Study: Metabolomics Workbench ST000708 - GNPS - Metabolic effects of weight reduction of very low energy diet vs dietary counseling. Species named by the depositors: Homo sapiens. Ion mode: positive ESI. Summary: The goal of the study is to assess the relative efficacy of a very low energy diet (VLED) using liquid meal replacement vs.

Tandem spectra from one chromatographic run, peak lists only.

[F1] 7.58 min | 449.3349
Major, > 40 %: 419.3108,59.0627. Moderate, 10–40 %: 419.8052. Minor, ≤ 10 %: 162.9449,410.8161.

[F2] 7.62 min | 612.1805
Major, > 40 %: 577.5081. Moderate, 10–40 %: 612.1818,314.2762. Minor, ≤ 10 %: 357.0677,313.2743,576.5013,339.2818,338.2770,315.2809,355.0738.

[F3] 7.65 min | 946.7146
Major, > 40 %: 946.7067,928.7004,604.6081. Moderate, 10–40 %: 622.6055,586.5871. Minor, ≤ 10 %: 886.6381,264.2665,252.2630,893.7375,887.6085,766.6566,236.2403,809.0135.

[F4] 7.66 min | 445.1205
Major, > 40 %: 341.0095,429.0822. Moderate, 10–40 %: 341.0309,429.0988,163.1477,185.1161. Minor, ≤ 10 %: 207.0485,324.9888,429.1159,147.0654,428.3555.

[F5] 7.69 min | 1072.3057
Major, > 40 %: 1072.3004. Moderate, 10–40 %: 355.0687,371.0984,1037.2677. Minor, ≤ 10 %: 445.1163,429.0844,281.0502,341.0142,503.1058,577.1183,519.1393,266.9975,815.2020,593.1533,207.0336,799.1575,297.0739,221.0821,223.0677,799.1882.

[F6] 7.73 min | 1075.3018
Major, > 40 %: 1075.3142. Moderate, 10–40 %: 1015.6120,1040.2651,358.0728,371.0948,447.1143. Minor, ≤ 10 %: 356.0774,282.0511,341.0112,429.0793,373.1068,371.1122,281.0421,519.1309,357.0786,355.0678.

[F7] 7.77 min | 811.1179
Major, > 40 %: 751.5795,627.5866,752.5797,184.0724. Moderate, 10–40 %: 626.5879,628.5978,792.6757,787.6532,750.5717,808.1036. Minor, ≤ 10 %: 793.6679,185.0738,652.5883,776.5835,628.5455,786.5941.

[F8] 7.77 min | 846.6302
Major, > 40 %: 846.6244,788.6678. Moderate, 10–40 %: 184.0732,787.5544. Minor, ≤ 10 %: 684.6387,185.0751.

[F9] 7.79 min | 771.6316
Major, > 40 %: 771.6229,630.6180. Moderate, 10–40 %: 612.6069. Minor, ≤ 10 %: 753.6301,184.0730,264.2676.

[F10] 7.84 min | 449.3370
Major, > 40 %: 449.3367,59.0626. Moderate, 10–40 %: 419.3200. Minor, ≤ 10 %: 419.8311,431.3198,180.0915,264.2707.

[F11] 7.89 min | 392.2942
Major, > 40 %: 149.0225,150.0259. Moderate, 10–40 %: 167.0325. Minor, ≤ 10 %: 280.1595,168.0383.

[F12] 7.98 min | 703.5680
Major, > 40 %: 703.5648. Moderate, 10–40 %: 369.3514,184.0727. Minor, ≤ 10 %: 685.5608,335.2234,161.1306,317.2097,701.3209,147.1177,259.2449,685.6196.

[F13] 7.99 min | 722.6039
Major, > 40 %: 369.3512. Moderate, 10–40 %: 669.5522,687.5747,603.5398. Minor, ≤ 10 %: 581.5331,423.3105.

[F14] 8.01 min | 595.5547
Major, > 40 %: 577.5162. Moderate, 10–40 %: 577.5693,313.2737,339.2882. Minor, ≤ 10 %: 236.2368,237.2379,370.3546,559.5671.

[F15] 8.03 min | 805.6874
Major, > 40 %: 805.6920. Moderate, 10–40 %: 184.0718. Minor, ≤ 10 %: 185.0762,186.0762,187.0806,787.6736,802.6837,330.2772,801.6924,746.4803,414.2711,803.1638,86.0974,622.4830,622.6210.

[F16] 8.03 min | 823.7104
Major, > 40 %: 764.5892,640.5971.

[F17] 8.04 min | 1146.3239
Major, > 40 %: 1146.3206. Moderate, 10–40 %: 1111.2853,355.0684,371.0998,429.0865,445.1175. Minor, ≤ 10 %: 503.1057,341.0172,281.0499,519.1356,266.9984,577.1202,1095.2528,221.0828,415.0355,297.0791,651.1439,889.2271.

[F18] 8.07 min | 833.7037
Major, > 40 %: 833.7010. Moderate, 10–40 %: 184.0723. Minor, ≤ 10 %: 774.5589,774.6017,650.5876,650.5231,650.5012,650.6301,798.6873,774.5206.

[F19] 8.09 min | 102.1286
Major, > 40 %: 60.0475,102.1272. Moderate, 10–40 %: 60.0826. Minor, ≤ 10 %: 58.0675.

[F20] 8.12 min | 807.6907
Major, > 40 %: 807.6831. Moderate, 10–40 %: 748.6127. Minor, ≤ 10 %: 624.6137,184.0708,624.5706,748.4894,624.4976,643.5192.

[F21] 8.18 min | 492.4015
Major, > 40 %: 419.3487,475.4108,149.0597. Moderate, 10–40 %: 107.0491,102.1285,167.0699. Minor, ≤ 10 %: 163.1101,475.3004,205.1239,475.2834.

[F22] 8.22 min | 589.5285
Major, > 40 %: 589.5327,221.1130. Moderate, 10–40 %: 59.0634,587.6027. Minor, ≤ 10 %: 572.4269.

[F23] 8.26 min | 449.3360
Major, > 40 %: 449.3399,59.0641. Moderate, 10–40 %: 419.3361,410.3355. Minor, ≤ 10 %: 428.8334,283.1374,419.7927,287.2252,420.3148,428.3277.

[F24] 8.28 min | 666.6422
Major, > 40 %: 666.6322,631.5604. Moderate, 10–40 %: 648.6245,369.3358. Minor, ≤ 10 %: 337.2747,649.5698.

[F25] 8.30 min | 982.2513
Major, > 40 %: 982.2494. Moderate, 10–40 %: 371.1008,355.0692. Minor, ≤ 10 %: 445.1187,429.0887,341.0174,281.0518,519.1370,266.9975,503.1103,297.0811,979.1173.

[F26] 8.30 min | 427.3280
Major, > 40 %: 427.3281. Moderate, 10–40 %: 418.3162,162.9458. Minor, ≤ 10 %: 264.2642,222.0187,185.1312,184.0714,139.1210,406.3430,118.9209,315.2509,104.1045,412.3299,376.3937,84.0813,83.0941,136.9313,185.1153,81.0705,180.9488.

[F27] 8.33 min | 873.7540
Major, > 40 %: 815.6907. Moderate, 10–40 %: 184.0732. Minor, ≤ 10 %: 814.5795.

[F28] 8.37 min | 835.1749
Major, > 40 %: 835.1714. Minor, ≤ 10 %: 776.5896,652.6043,805.6361,632.6302,833.0237,633.6409,614.6302,806.1309,392.3906,615.6266,832.5015,832.9975,776.5410,184.0723,361.2758,614.6069,832.6004.

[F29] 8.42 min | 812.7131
Major, > 40 %: 794.6797,184.0726. Moderate, 10–40 %: 632.6306,264.2672,671.6329. Minor, ≤ 10 %: 614.6221,650.6448.

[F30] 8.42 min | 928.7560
Major, > 40 %: 928.7469. Moderate, 10–40 %: 893.7211. Minor, ≤ 10 %: 599.5016,613.4803,875.7083,531.4020,631.4849,601.5183,611.4667,491.3735,793.6292,630.4850,771.6106,184.0741,811.6439,615.4997,629.4617,589.4760,769.5771,869.6097,489.3553,911.7367,277.2158,875.7497,575.5033,630.3932,769.6020,925.7185.

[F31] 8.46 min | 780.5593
Major, > 40 %: 721.4701,720.5746,597.4819. Moderate, 10–40 %: 745.6231,184.0719,467.4039,563.4562,721.5256,404.3163,763.6231. Minor, ≤ 10 %: 481.3846,507.3914,597.5300,575.5140,639.5896,575.4959,778.0615,670.5953.

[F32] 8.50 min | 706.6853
Major, > 40 %: 706.6827. Moderate, 10–40 %: 647.5350,59.0624,409.3362. Minor, ≤ 10 %: 670.6118,629.5325,370.3519,704.4210,689.5958,671.5792,605.6182,184.0732,337.2237,411.3436,601.5000,336.1925,336.2184,391.3154,369.3605,489.3917,100.1130,370.3644,573.4880,294.2727,264.2617.

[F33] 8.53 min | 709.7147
Major, > 40 %: 709.7090. Moderate, 10–40 %: 604.6234,88.1130. Minor, ≤ 10 %: 236.2352,341.2309,622.6213,604.5809,369.3370,59.0660,650.6815,604.5635.

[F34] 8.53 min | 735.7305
Major, > 40 %: 735.7297. Moderate, 10–40 %: 88.1132,630.6110. Minor, ≤ 10 %: 648.6570,262.2604,618.6374,575.4481,648.6093,184.0677,282.2864,600.5929.

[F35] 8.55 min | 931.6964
Major, > 40 %: 931.6968. Moderate, 10–40 %: 896.7379. Minor, ≤ 10 %: 772.6173,602.5193,614.4873,616.4995,878.7333,613.4777,615.4927,601.5176,771.6069,489.3591,868.7401,490.3615,782.6283,578.5132,515.4043,928.7043.

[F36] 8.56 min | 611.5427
Major, > 40 %: 307.2961. Moderate, 10–40 %: 471.4525,325.3321,121.1010. Minor, ≤ 10 %: 69.0708,593.5453.

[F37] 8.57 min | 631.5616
Major, > 40 %: 262.2517,263.2548,613.6056. Moderate, 10–40 %: 631.5525,601.6116,280.2603,281.2636,264.2667. Minor, ≤ 10 %: 265.2695,251.2556,250.2521,629.6061.

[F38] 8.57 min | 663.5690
Major, > 40 %: 663.5644,645.6339,369.3488. Moderate, 10–40 %: 278.2830,295.2258. Minor, ≤ 10 %: 279.2902,607.3948,551.3320,627.6255,477.4458,277.2166,549.4611,645.5517,643.5746,495.2680,296.2933,147.1148.

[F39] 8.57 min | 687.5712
Major, > 40 %: 687.5731. Moderate, 10–40 %: 369.3520,319.2257. Minor, ≤ 10 %: 669.5658,369.3872,671.6154,161.1337,259.2358.

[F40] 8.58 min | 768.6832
Major, > 40 %: 310.3123,184.0722,88.1126,361.2784. Moderate, 10–40 %: 627.5419,495.4008,579.5165,709.4984,750.5311,361.2527. Minor, ≤ 10 %: 666.6599,369.3540,495.4456,262.2512,389.3051,311.3026,579.5389.

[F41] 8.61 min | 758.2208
Major, > 40 %: 758.2182. Moderate, 10–40 %: 281.0483,503.1072. Minor, ≤ 10 %: 184.0723,429.0861,341.0164,355.0693,415.0333,221.0826,147.0648,266.9977,207.0293,326.9619.

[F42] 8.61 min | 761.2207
Major, > 40 %: 761.2161. Moderate, 10–40 %: 184.0735. Minor, ≤ 10 %: 282.0505,506.1011,281.0502,283.0478,431.0883,504.1099,505.1026,417.0293,343.0105,342.0177,185.0719,432.0783,430.0881,344.0125,284.0504,221.0845,341.0138,357.0626,356.0716,416.0381,759.1588,147.0652,222.0854,310.3079,148.0662,358.0698.

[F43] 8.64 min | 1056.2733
Major, > 40 %: 1056.2725. Moderate, 10–40 %: 371.0995,355.0690. Minor, ≤ 10 %: 445.1183,429.0859,341.0170,281.0488,519.1387,503.1086,266.9990,297.0814.

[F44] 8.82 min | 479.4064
Major, > 40 %: 88.1128. Moderate, 10–40 %: 89.1156.

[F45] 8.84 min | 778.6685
Major, > 40 %: 778.6625,743.6198. Moderate, 10–40 %: 473.3280. Minor, ≤ 10 %: 221.0461,100.1129,761.6163,461.2892,547.4669.

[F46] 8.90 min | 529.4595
Major, > 40 %: 529.4608. Moderate, 10–40 %: 235.1677,487.4567,219.1731. Minor, ≤ 10 %: 417.3411,161.0976,167.0719,487.4259,149.0590,235.1879,165.0512,163.1148,233.1649,233.1886,57.0753,205.1242,179.1135.

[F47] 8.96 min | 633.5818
Major, > 40 %: 264.2672,265.2704,615.6219. Moderate, 10–40 %: 282.2781,283.2832,252.2676. Minor, ≤ 10 %: 603.6225,253.2714.

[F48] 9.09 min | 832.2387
Major, > 40 %: 832.2397. Moderate, 10–40 %: 355.0685. Minor, ≤ 10 %: 281.0508,773.4915,184.0718,221.0840,429.0871,503.1049,815.6839,341.0200,649.5051,815.2411,326.9707,415.0304,577.1514,676.4513,815.7256,815.2056,577.1198,266.9992,415.0485,355.1023.

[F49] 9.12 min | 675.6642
Major, > 40 %: 640.6254. Moderate, 10–40 %: 360.3507,675.6582.

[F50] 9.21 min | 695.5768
Major, > 40 %: 695.5818. Moderate, 10–40 %: 580.5393,369.3499. Minor, ≤ 10 %: 327.2435,309.2435,243.2095,693.3599,135.1169,678.6667,688.5757,580.5794.

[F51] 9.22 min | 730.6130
Major, > 40 %: 369.3510,730.6175. Moderate, 10–40 %: 184.0750. Minor, ≤ 10 %: 695.5545,161.1286,257.2218,369.3981,695.5874,371.3674.
